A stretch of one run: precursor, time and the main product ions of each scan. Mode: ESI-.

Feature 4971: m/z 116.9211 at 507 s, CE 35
99.9251:999 100.9252:51

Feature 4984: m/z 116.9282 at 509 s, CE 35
99.9251:977 100.9253:53 116.9277:999

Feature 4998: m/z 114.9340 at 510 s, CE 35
52.4746:73 52.5842:76 52.6563:73 55.7473:79 62.0958:77 67.4197:75 68.2707:74 68.8700:75 69.5841:97 69.8053:73 71.6339:77 73.2233:78 73.2601:79 75.7408:69 77.7724:87 97.9307:860 112.8980:83 114.9332:999

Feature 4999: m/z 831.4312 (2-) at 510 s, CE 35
52.2837:98 57.7391:86 67.8062:92 68.2427:98 88.9010:101 127.0509:128 128.0347:119 148.7609:87 148.7681:124 148.7783:236 148.7876:259 148.7973:190 148.8074:144 148.8152:88 149.1017:90 156.3198:87 173.4637:184 173.4720:168 173.5120:98 180.6945:97 197.8863:91 232.4625:100 279.0518:97 452.4749:90 729.4375:155 831.4257:999 975.9540:96 1106.2075:95

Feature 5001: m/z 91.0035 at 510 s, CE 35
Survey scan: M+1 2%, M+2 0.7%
50.8470:856 52.3416:999 59.4703:849 76.3005:906

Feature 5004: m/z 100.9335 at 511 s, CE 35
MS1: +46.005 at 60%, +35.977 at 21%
50.4359:789 60.9685:845 63.4700:999 68.8132:801 73.1137:915 74.9170:830 77.3389:784 88.7607:760

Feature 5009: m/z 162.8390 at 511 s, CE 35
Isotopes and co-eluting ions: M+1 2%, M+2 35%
87.9661:19 91.0545:57 107.8774:21 118.9920:21 133.0814:21 158.8149:26 162.8381:999

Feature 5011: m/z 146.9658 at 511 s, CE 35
61.9878:999 89.0238:240 99.9039:125 102.9310:410 102.9480:785 130.8963:140

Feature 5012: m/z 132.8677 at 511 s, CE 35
99.9250:149 100.9329:498 102.9313:280 102.9371:70 115.9199:999 132.8670:427

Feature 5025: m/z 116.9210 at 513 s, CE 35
99.9251:999 100.9253:62

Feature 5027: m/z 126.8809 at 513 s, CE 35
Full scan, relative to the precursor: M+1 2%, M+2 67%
52.9958:999 109.9050:981

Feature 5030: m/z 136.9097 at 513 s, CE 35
92.9192:41 93.0339:999

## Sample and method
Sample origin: Homo sapiens
Instrument: Thermo Fusion Tribrid Orbitrap
Preparation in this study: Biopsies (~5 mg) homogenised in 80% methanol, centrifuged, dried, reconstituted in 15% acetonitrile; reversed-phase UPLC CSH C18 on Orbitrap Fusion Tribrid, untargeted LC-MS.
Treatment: none (non-IBD control)
Clinical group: non-IBD control
Material: colon biopsy
Run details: sample source: Biopsy; chromatography: Reversed phase; ACQUITY UPLC CSH C18 (100 x 1 mm, 1.7 um)
Project: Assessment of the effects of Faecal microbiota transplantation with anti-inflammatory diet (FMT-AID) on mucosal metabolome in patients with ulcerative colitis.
